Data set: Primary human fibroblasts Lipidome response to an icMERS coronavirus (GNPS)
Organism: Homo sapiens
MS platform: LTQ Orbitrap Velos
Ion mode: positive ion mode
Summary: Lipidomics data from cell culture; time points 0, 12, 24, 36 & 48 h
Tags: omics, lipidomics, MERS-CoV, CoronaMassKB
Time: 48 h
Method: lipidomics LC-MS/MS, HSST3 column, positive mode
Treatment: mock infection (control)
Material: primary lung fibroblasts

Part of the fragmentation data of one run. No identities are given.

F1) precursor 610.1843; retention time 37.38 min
m/e	Abundance
355.0696	1.000
285.0095	0.974
221.0840	0.492
149.0448	0.487
299.0616	0.460
239.0946	0.325
281.0510	0.286
400.9845	0.252
418.9952	0.182
344.9761	0.145
167.0553	0.143
266.9988	0.115
415.0361	0.081
225.0426	0.062

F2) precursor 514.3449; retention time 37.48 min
m/e	Abundance
458.3534	1.000
402.2997	0.168
459.0204	0.046
497.4160	0.036

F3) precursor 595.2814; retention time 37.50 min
m/e	Abundance
578.3589	1.000
239.2354	0.319
577.6891	0.288
322.0303	0.249
576.8386	0.096
535.4720	0.062
537.2300	0.060
521.2628	0.039
559.6741	0.034

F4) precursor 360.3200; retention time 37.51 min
m/e	Abundance
305.1494	1.000
342.2767	0.144
343.2786	0.111
325.2867	0.045

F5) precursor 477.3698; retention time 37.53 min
m/e	Abundance
459.4646	1.000
460.3662	0.263
421.3278	0.112
420.3714	0.098
419.4018	0.067
445.4223	0.061
458.4674	0.060
417.3928	0.056
441.5381	0.053
403.3781	0.052
389.4727	0.048
431.4056	0.046
404.3759	0.038
193.1093	0.033

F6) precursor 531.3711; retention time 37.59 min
m/e	Abundance
513.4379	1.000
475.3673	0.660
459.1161	0.289
487.3927	0.222
512.5682	0.189
418.3259	0.175
471.4302	0.155
473.4746	0.140
514.3677	0.127
495.5362	0.105
474.3601	0.104
419.2658	0.081
488.5154	0.078
485.5778	0.075

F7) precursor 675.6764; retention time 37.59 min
m/e	Abundance
184.0729	1.000
338.3415	0.262
185.0770	0.170
261.8122	0.073
492.1039	0.071
336.9559	0.068
138.1274	0.067
148.8729	0.067
490.8616	0.063
203.0284	0.058
131.9307	0.057
598.2225	0.056

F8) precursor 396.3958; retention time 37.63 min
m/e	Abundance
378.4069	1.000
368.4416	0.361
379.4547	0.265
350.4231	0.122
337.3879	0.095
336.4049	0.081
267.3076	0.058
354.4230	0.058
361.3317	0.049
130.0508	0.048
323.3540	0.046
339.2236	0.040
351.4342	0.031
249.2401	0.030

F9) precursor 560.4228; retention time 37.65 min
m/e	Abundance
517.3257	1.000
499.3145	0.130
397.3663	0.086
447.3643	0.043
138.1270	0.035

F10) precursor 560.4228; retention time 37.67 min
m/e	Abundance
499.4127	1.000
542.5256	0.693
517.3918	0.656
543.4689	0.306
500.4615	0.249
541.6832	0.169
502.5261	0.162
473.4491	0.135
447.4586	0.128
525.5350	0.126
501.4532	0.105
448.4509	0.086
504.3918	0.064
405.4297	0.049

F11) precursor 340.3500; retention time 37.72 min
m/e	Abundance
322.3755	1.000
304.3567	0.574
323.3803	0.553
305.3402	0.277
269.3135	0.041
255.2971	0.037

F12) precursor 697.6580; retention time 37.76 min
m/e	Abundance
184.0729	1.000
378.3184	0.242
577.5242	0.212
269.1612	0.153
599.4969	0.148
637.5383	0.140
185.0764	0.122
181.0866	0.087
123.0414	0.083
580.6414	0.077
398.4568	0.072
440.0432	0.070
219.8169	0.069
665.5099	0.069

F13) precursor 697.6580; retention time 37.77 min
m/e	Abundance
679.5299	1.000
599.6177	0.978
680.6088	0.836
638.7470	0.800
623.5330	0.516
600.6729	0.507
184.1147	0.455
639.5604	0.454
637.6494	0.403
621.6023	0.306
360.4305	0.250
585.5001	0.209
369.2714	0.207
577.6776	0.191

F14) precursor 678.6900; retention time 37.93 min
m/e	Abundance
184.0729	1.000
133.0858	0.269
291.2310	0.191
247.2051	0.104
165.0898	0.076
177.1102	0.066
121.0652	0.049
147.0810	0.047
131.0701	0.045
323.2577	0.038
109.1022	0.038
209.1179	0.036
246.8551	0.035
584.3811	0.033

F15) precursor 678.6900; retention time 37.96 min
m/e	Abundance
340.3983	1.000
339.3946	0.896
661.5507	0.415
660.5623	0.150
643.4148	0.084
323.3584	0.042
322.3593	0.039
184.1469	0.030

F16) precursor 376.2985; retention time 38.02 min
m/e	Abundance
358.3269	1.000
359.2539	0.435
341.2552	0.234
320.2207	0.200
157.0891	0.157
357.4024	0.144
165.1109	0.121
316.2952	0.097
373.4582	0.089
287.2610	0.089
299.2686	0.082
317.3710	0.081
318.2297	0.077
166.1393	0.076

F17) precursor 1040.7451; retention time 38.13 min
m/e	Abundance
255.1680	1.000
227.1241	0.531
1023.8385	0.274
515.4860	0.037
1022.3209	0.032
487.3955	0.031
387.3171	0.030

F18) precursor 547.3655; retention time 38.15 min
m/e	Abundance
529.5684	1.000
530.4988	0.348
528.7131	0.143
491.4207	0.104
339.3685	0.104
473.5663	0.101
487.4898	0.098
511.6678	0.088
311.3447	0.085
237.1793	0.085
265.3138	0.077
191.1626	0.055
501.6094	0.047
435.4182	0.047

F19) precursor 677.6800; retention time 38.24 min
m/e	Abundance
339.3815	1.000
338.3728	0.529
340.3639	0.523
659.6002	0.050
322.3222	0.037

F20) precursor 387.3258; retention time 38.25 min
m/e	Abundance
201.1123	1.000
370.4395	0.216
219.1322	0.094
173.1129	0.082
369.3750	0.079
352.3031	0.039
331.2768	0.036

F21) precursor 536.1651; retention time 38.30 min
m/e	Abundance
299.0616	1.000
281.0510	0.578
149.0448	0.507
415.0363	0.468
344.9760	0.207
359.0284	0.161
167.0553	0.150
223.0633	0.105
221.0840	0.098
341.0176	0.092
239.0944	0.062
326.9654	0.041
225.0430	0.035
503.1071	0.031

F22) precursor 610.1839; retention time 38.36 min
m/e	Abundance
355.0697	1.000
285.0095	0.270
221.0841	0.242
299.0616	0.208
149.0448	0.165
239.0946	0.164
281.0511	0.121
400.9848	0.104
415.0363	0.104
418.9952	0.075
344.9763	0.049
167.0555	0.047
266.9990	0.034

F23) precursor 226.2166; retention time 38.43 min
m/e	Abundance
167.1854	1.000
209.1942	0.515
208.1586	0.405
166.1534	0.376
86.1164	0.203
141.1592	0.083
123.1304	0.066
168.1911	0.051
180.2046	0.042
109.1230	0.039

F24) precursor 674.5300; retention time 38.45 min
m/e	Abundance
184.0514	1.000
656.7041	0.224
185.0116	0.207
657.6002	0.052
562.5684	0.052
618.4996	0.051
619.4642	0.038

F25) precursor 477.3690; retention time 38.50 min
m/e	Abundance
459.5049	1.000
460.3879	0.199
421.3983	0.153
441.5231	0.084
417.4595	0.079
445.3933	0.066
403.4334	0.055
389.4785	0.035
401.3327	0.035
420.4534	0.034
179.1476	0.030

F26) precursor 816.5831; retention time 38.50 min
m/e	Abundance
327.2524	1.000
215.1274	0.604
184.0731	0.319
111.0440	0.299
129.0545	0.267
429.2475	0.263
541.3727	0.186
101.0597	0.107
197.1169	0.086
147.0649	0.077

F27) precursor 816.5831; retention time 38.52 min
m/e	Abundance
799.6691	1.000
541.4701	0.402
669.4865	0.252
798.8325	0.208
557.3857	0.196
327.2752	0.195
687.4443	0.127
651.5085	0.059
559.5243	0.049
429.2451	0.036
631.6349	0.033

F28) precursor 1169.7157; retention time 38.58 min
m/e	Abundance
1140.2286	1.000
1098.9971	0.940
1151.9125	0.894
1161.9421	0.864
1161.1962	0.788
1082.8546	0.716
966.2086	0.574
1019.5612	0.544
1125.8015	0.496
1084.7944	0.488
842.9353	0.472
1153.2605	0.428
1111.6049	0.396
1136.4119	0.388

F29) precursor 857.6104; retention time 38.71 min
m/e	Abundance
521.2725	1.000
839.6501	0.962
503.3026	0.835
597.5807	0.670
473.1984	0.490
770.7277	0.368
797.8555	0.144
798.7490	0.128
772.6508	0.124
455.3007	0.122
783.8007	0.111
771.7179	0.095
797.0599	0.095
825.8486	0.092

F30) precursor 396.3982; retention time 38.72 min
m/e	Abundance
323.3305	1.000
354.3719	0.302
336.3622	0.228
378.3727	0.073
123.1168	0.046
109.1011	0.045
312.3257	0.037
95.0854	0.036
97.1012	0.033

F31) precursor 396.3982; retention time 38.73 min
m/e	Abundance
323.3627	1.000
378.3666	0.675
336.4028	0.396
379.3804	0.139
312.3477	0.067
364.4012	0.047
361.3952	0.040

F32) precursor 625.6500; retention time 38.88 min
m/e	Abundance
313.3203	1.000
312.3241	0.551
314.3014	0.512
625.6451	0.083
607.5392	0.059
569.3500	0.058
565.4470	0.030

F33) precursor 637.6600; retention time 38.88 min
m/e	Abundance
581.2415	1.000
525.1797	0.349
393.0863	0.146
337.0250	0.053
469.1198	0.041
513.4437	0.037
184.0732	0.031
163.0756	0.031

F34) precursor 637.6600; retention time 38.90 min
m/e	Abundance
326.3403	1.000
581.3344	0.565
312.3296	0.189
619.4941	0.073
582.3576	0.052
620.4691	0.035

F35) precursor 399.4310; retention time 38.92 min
m/e	Abundance
381.3988	1.000
299.1841	0.856
255.1683	0.706
399.4360	0.451
231.1638	0.398
273.1961	0.264
199.1190	0.159
382.3686	0.095
353.4384	0.090
129.0521	0.074
287.3318	0.039
339.3759	0.038
343.3340	0.033
367.4305	0.032

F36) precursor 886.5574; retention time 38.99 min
m/e	Abundance
868.7583	1.000
626.6214	0.874
827.5819	0.529
509.2799	0.395
826.4117	0.342
809.6895	0.335
701.6412	0.320
800.9089	0.261
485.3111	0.250
850.9576	0.248
869.6191	0.232
799.7339	0.229
720.6313	0.226
679.5231	0.206

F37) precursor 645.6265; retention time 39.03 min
m/e	Abundance
334.3375	1.000
627.5811	0.128
533.5161	0.118
628.6408	0.075
598.5717	0.060
335.0824	0.032
589.3177	0.032

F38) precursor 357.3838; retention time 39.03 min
m/e	Abundance
339.3466	1.000
184.2059	0.911
212.2367	0.855
287.0073	0.536
338.3768	0.474
156.1747	0.341
240.2682	0.275
213.2411	0.250
327.3440	0.178
189.1281	0.152
301.3299	0.142
312.3216	0.131
185.2102	0.126
209.0785	0.124

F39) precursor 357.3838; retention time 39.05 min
m/e	Abundance
312.3771	1.000
339.4068	0.529
301.3487	0.182
245.1736	0.155
340.1859	0.147
283.0056	0.092
209.1393	0.088
269.1879	0.081
189.1786	0.065
115.0757	0.054
313.2844	0.045
329.3961	0.039
311.3726	0.037
217.2081	0.035

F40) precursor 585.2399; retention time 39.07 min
m/e	Abundance
568.2900	1.000
567.6667	0.407
211.1564	0.240
339.9802	0.184
566.7125	0.117
529.4890	0.038
527.5007	0.038

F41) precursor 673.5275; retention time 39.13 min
m/e	Abundance
184.0332	1.000
655.6400	0.246
617.4469	0.217
561.5853	0.066
613.7080	0.055
656.6776	0.049
614.6472	0.035

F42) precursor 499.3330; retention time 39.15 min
m/e	Abundance
443.2703	1.000
499.3330	0.166
387.2081	0.121

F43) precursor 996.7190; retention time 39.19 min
m/e	Abundance
255.1885	1.000
227.1234	0.575
979.7950	0.238
515.4193	0.034
978.6105	0.034

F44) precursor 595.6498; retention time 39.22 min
m/e	Abundance
539.2544	1.000
483.1930	0.237
483.2642	0.104
108.0441	0.051
511.2269	0.040
455.1614	0.035
540.2616	0.033

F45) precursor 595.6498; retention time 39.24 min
m/e	Abundance
539.3673	1.000
540.3357	0.246
577.6290	0.219
578.6025	0.113
535.4617	0.073
537.6044	0.067
483.2051	0.055
511.5140	0.035
579.5234	0.033
559.7888	0.033
522.4643	0.032
521.5504	0.032
538.6234	0.030

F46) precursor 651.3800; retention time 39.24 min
m/e	Abundance
539.2546	1.000
595.3173	0.295
483.1927	0.189
184.0732	0.077
651.3802	0.039
511.2239	0.031

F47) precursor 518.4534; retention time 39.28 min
m/e	Abundance
406.3936	1.000
501.5137	0.268
500.5430	0.190
405.4292	0.139
363.3268	0.098
291.1872	0.072
473.4723	0.065
364.4323	0.050
503.5610	0.046
251.2488	0.041
462.5045	0.038
476.4697	0.032

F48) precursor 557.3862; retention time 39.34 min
m/e	Abundance
501.3662	1.000
539.4865	0.771
540.4789	0.301
538.6510	0.235
497.4612	0.128
371.3453	0.095
521.5176	0.077
511.5018	0.074
500.3499	0.064
445.1935	0.055
548.9814	0.054
548.1294	0.048
441.2857	0.047
515.3676	0.047

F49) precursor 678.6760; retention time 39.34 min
m/e	Abundance
184.0732	1.000
133.0857	0.224
291.2313	0.158
185.0767	0.155
247.2052	0.091
186.0772	0.056
165.0922	0.041
177.1118	0.036
209.1155	0.031

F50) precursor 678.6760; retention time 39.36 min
m/e	Abundance
661.5562	1.000
312.3604	0.721
660.5283	0.258
662.6294	0.122
619.5828	0.101
618.5486	0.084
184.0650	0.078
643.6168	0.076
620.6068	0.070
646.6832	0.052
622.4661	0.052
494.4443	0.047
367.4081	0.047
621.6175	0.041

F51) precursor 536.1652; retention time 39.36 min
m/e	Abundance
299.0616	1.000
149.0448	0.611
281.0510	0.566
344.9760	0.332
415.0361	0.187
167.0554	0.184
359.0284	0.146
221.0840	0.106
223.0633	0.091
225.0427	0.082
239.0945	0.071
326.9653	0.068
341.0177	0.064
147.0655	0.033

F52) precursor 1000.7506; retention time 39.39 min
m/e	Abundance
255.2315	1.000
227.2003	0.945

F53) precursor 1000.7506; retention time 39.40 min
m/e	Abundance
255.2379	1.000
227.1978	0.551
983.8561	0.162
387.4319	0.063
359.4197	0.052
299.2627	0.045

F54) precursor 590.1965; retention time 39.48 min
m/e	Abundance
573.5077	1.000
572.5785	0.516
571.7133	0.359
554.6622	0.087
449.5431	0.074
505.4126	0.073
530.5792	0.072
529.6194	0.058
532.6318	0.055
545.7162	0.046
555.5646	0.045
531.6494	0.044
546.8452	0.043
560.4859	0.043

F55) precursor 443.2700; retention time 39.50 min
m/e	Abundance
387.2816	1.000
425.3794	0.078
331.2348	0.034
426.5032	0.032

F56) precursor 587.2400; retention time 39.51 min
m/e	Abundance
570.0176	1.000
211.1458	0.094
341.9434	0.056
568.4416	0.054
213.2541	0.033
531.4561	0.032

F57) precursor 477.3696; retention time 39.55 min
m/e	Abundance
459.4889	1.000
460.4298	0.190
421.3205	0.148
458.5456	0.125
268.3346	0.086
419.4421	0.082
441.5294	0.080
403.3671	0.059
417.4312	0.059
209.1970	0.041
445.4265	0.040
447.3862	0.038
420.4913	0.033
433.4745	0.032

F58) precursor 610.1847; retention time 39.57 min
m/e	Abundance
355.0695	1.000
285.0093	0.280
221.0839	0.247
299.0615	0.200
239.0945	0.162
149.0447	0.161
281.0508	0.123
400.9843	0.108
415.0361	0.102
418.9949	0.076
167.0552	0.048
344.9758	0.048
266.9985	0.031

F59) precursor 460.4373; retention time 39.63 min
m/e	Abundance
130.9916	1.000
442.3776	0.371
443.3275	0.334
113.0303	0.213
404.2694	0.195
425.3784	0.103
343.3731	0.082
400.2229	0.078
111.1384	0.066
416.3729	0.057
139.1613	0.054
444.2582	0.049
401.3147	0.046
265.2805	0.045

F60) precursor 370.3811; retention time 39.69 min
m/e	Abundance
352.3571	1.000
342.3728	0.092
340.3576	0.045
142.1225	0.042
328.0820	0.041
325.3290	0.038
314.1859	0.038
324.3616	0.037
114.0911	0.033

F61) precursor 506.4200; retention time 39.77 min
m/e	Abundance
488.5073	1.000
489.5287	0.225
446.4932	0.133
408.4236	0.082
470.5231	0.082
460.5333	0.065
409.3592	0.061
448.4033	0.059
474.5087	0.052
498.2764	0.052
450.2081	0.051
406.5008	0.051
253.2343	0.049
497.3770	0.044

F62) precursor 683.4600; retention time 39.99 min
m/e	Abundance
666.3699	1.000
624.5294	0.773
665.5319	0.640
552.6590	0.392
623.3688	0.273
429.1491	0.255
503.5638	0.238
264.2665	0.207
625.5475	0.202
502.5970	0.196
664.6862	0.171
609.1849	0.127
475.3424	0.105
551.4947	0.099

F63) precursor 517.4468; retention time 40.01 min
m/e	Abundance
517.4457	1.000
405.3207	0.450
363.3229	0.243
251.1977	0.100
502.4221	0.074
445.4011	0.045
140.1068	0.021
333.2758	0.016

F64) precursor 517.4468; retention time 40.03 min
m/e	Abundance
405.3609	1.000
363.3675	0.150
499.4554	0.129
502.5160	0.126
461.3909	0.042
445.5280	0.042
406.2295	0.038
500.4656	0.035

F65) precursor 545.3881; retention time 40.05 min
m/e	Abundance
527.4865	1.000
489.4462	0.583
500.4011	0.208
471.4249	0.139
488.4063	0.125
528.5234	0.119
485.3533	0.108
526.5609	0.107
487.4485	0.089
499.5096	0.076
509.8000	0.059
415.3406	0.056
510.4568	0.054
433.3889	0.046

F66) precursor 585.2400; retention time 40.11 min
m/e	Abundance
568.2833	1.000
567.5640	0.457
211.1431	0.174
339.9998	0.153
566.4930	0.140
552.4971	0.050
525.4496	0.046
553.4435	0.045
527.5363	0.039
549.5004	0.034
371.2532	0.032

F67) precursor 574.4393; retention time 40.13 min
m/e	Abundance
556.5894	1.000
487.4879	0.466
555.6028	0.347
557.5632	0.329
461.5052	0.286
516.4899	0.210
319.3545	0.192
308.3410	0.183
462.4527	0.175
542.5540	0.168
515.5202	0.163
539.5137	0.161
489.2436	0.157
514.4342	0.128

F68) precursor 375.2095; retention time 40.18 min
m/e	Abundance
319.1921	1.000
357.3671	0.103
320.0553	0.038
263.1675	0.032

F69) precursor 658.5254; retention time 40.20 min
m/e	Abundance
546.5231	1.000
475.4944	0.419
630.6332	0.096
641.5646	0.041
640.6068	0.038
138.1785	0.035

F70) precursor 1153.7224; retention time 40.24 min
m/e	Abundance
846.7628	1.000
868.8430	0.474
1066.9612	0.455
1005.6182	0.402
1135.8805	0.380
1082.0649	0.366
833.8278	0.339
557.3702	0.330
685.9535	0.317
719.6659	0.316
994.4742	0.310
843.8608	0.262
683.7003	0.256
236.2048	0.237

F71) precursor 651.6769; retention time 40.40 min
m/e	Abundance
184.0731	1.000
539.2530	0.538
326.3411	0.411
595.3162	0.377
185.0771	0.154
457.2498	0.080
483.1908	0.080
208.1567	0.048
321.2385	0.048
562.1193	0.043
459.4226	0.040
162.0357	0.039
110.1313	0.039
254.0873	0.037

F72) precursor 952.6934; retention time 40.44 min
m/e	Abundance
255.2065	1.000
227.1582	0.644
935.7620	0.240
934.7290	0.035
487.3723	0.031

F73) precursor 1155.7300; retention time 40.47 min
m/e	Abundance
1137.9731	1.000
1146.5731	0.352
1054.8485	0.276
1096.0728	0.260
985.8342	0.235
926.0570	0.229
916.9786	0.224
266.3058	0.221
1140.5615	0.204
775.4978	0.204
1070.9963	0.204
1014.9741	0.190
476.0379	0.186
799.8583	0.184

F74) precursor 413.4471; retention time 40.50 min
m/e	Abundance
395.2744	1.000
366.3953	0.442
353.3238	0.254
301.1625	0.197
396.4221	0.181
269.2447	0.158
357.2796	0.137
255.2396	0.136
367.3851	0.107
287.3439	0.081
377.4490	0.081
299.2954	0.076
245.2476	0.069
283.2680	0.067

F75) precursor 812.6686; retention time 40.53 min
m/e	Abundance
207.9977	1.000
184.0731	0.356
605.5483	0.307
120.9660	0.163
627.5320	0.119
110.0213	0.041
326.3399	0.036

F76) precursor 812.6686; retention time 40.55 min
m/e	Abundance
487.3854	1.000
326.4023	0.435
627.6712	0.208
431.3175	0.109
725.5968	0.091
605.6476	0.086
207.9894	0.071
714.7463	0.047

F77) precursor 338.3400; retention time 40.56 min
m/e	Abundance
321.3458	1.000
303.3399	0.452
240.2886	0.055
320.3756	0.051
282.2640	0.049
268.2821	0.043
212.2158	0.038
226.2242	0.033

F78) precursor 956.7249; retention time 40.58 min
m/e	Abundance
255.2264	1.000
227.1990	0.667
939.8252	0.137
387.4557	0.074
255.9493	0.060
359.3141	0.042
271.2250	0.032

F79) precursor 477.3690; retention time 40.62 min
m/e	Abundance
459.4816	1.000
460.3097	0.274
421.3228	0.100
458.4573	0.097
419.4012	0.084
403.4296	0.079
431.4904	0.053
445.5165	0.048
417.4827	0.046
361.3355	0.042
420.4733	0.039
401.3765	0.035
393.4119	0.031
193.1991	0.031

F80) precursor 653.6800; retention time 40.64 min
m/e	Abundance
327.4022	1.000
326.3993	0.506
328.3875	0.504
635.5498	0.066
255.2335	0.052
636.5775	0.049
621.6312	0.035
597.5103	0.031

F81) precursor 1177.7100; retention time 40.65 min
m/e	Abundance
886.6120	1.000
885.6095	0.442
884.6063	0.156
1133.7170	0.118
1177.7081	0.093
1159.6958	0.037
724.5609	0.030

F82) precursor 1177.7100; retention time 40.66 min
m/e	Abundance
886.7496	1.000
885.7882	0.430
884.7863	0.162
1159.9812	0.065

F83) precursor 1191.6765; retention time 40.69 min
m/e	Abundance
261.0278	1.000
884.6049	0.583
279.0385	0.330
900.5801	0.166
170.9962	0.138
380.2466	0.137
1147.6978	0.084
542.2991	0.081
201.0067	0.062
158.9964	0.055
722.5541	0.042
185.0118	0.042
321.0489	0.039
219.0170	0.038

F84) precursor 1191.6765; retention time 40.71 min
m/e	Abundance
900.6936	1.000
884.7452	0.419
542.3446	0.152
1173.8285	0.112
780.6412	0.055
882.6649	0.039

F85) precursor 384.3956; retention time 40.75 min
m/e	Abundance
367.3897	1.000
310.3804	0.571
324.8324	0.089
271.2112	0.056
313.2713	0.052
283.3065	0.051
307.2559	0.046
198.1689	0.041
329.2236	0.041
352.6844	0.038
204.1387	0.036
197.1742	0.035
109.1372	0.034
279.1216	0.033

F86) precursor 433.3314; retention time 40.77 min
m/e	Abundance
415.3794	1.000
320.9283	0.877
293.1198	0.770
275.0181	0.724
141.0467	0.696
289.1450	0.657
322.9293	0.633
127.0656	0.601
307.2278	0.511
377.3184	0.302
85.1198	0.238
416.3054	0.207
375.3925	0.165
349.3086	0.151

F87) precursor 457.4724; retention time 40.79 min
m/e	Abundance
401.1977	1.000
439.4744	0.872
440.3851	0.389
397.3853	0.259
402.3441	0.212
247.1402	0.134
438.7231	0.115
271.2770	0.109
373.3553	0.099
325.3935	0.084
331.2806	0.070
191.1771	0.068
383.3246	0.066
381.3914	0.064

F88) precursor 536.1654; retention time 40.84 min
m/e	Abundance
299.0616	1.000
281.0510	0.564
149.0448	0.505
415.0363	0.462
344.9761	0.197
359.0283	0.169
167.0554	0.155
221.0840	0.096
223.0633	0.094
341.0175	0.074
239.0946	0.069
326.9651	0.043
225.0427	0.036

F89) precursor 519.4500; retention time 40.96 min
m/e	Abundance
407.3619	1.000
406.3902	0.757
504.5071	0.221
364.3805	0.179
405.4046	0.149
501.4972	0.131
365.3918	0.116
503.5771	0.106
363.4338	0.052
463.3449	0.050
447.5070	0.049

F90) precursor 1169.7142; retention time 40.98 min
m/e	Abundance
1083.0979	1.000
887.6575	0.913
1152.9165	0.873
575.5797	0.777
1106.7047	0.746
779.6277	0.710
837.6743	0.686
856.6768	0.591
967.0637	0.582
323.3453	0.564
1003.8711	0.530
1127.6322	0.464
1009.6891	0.418
1007.6398	0.418

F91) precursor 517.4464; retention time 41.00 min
m/e	Abundance
405.3402	1.000
363.3416	0.164
502.4640	0.137
445.4762	0.046
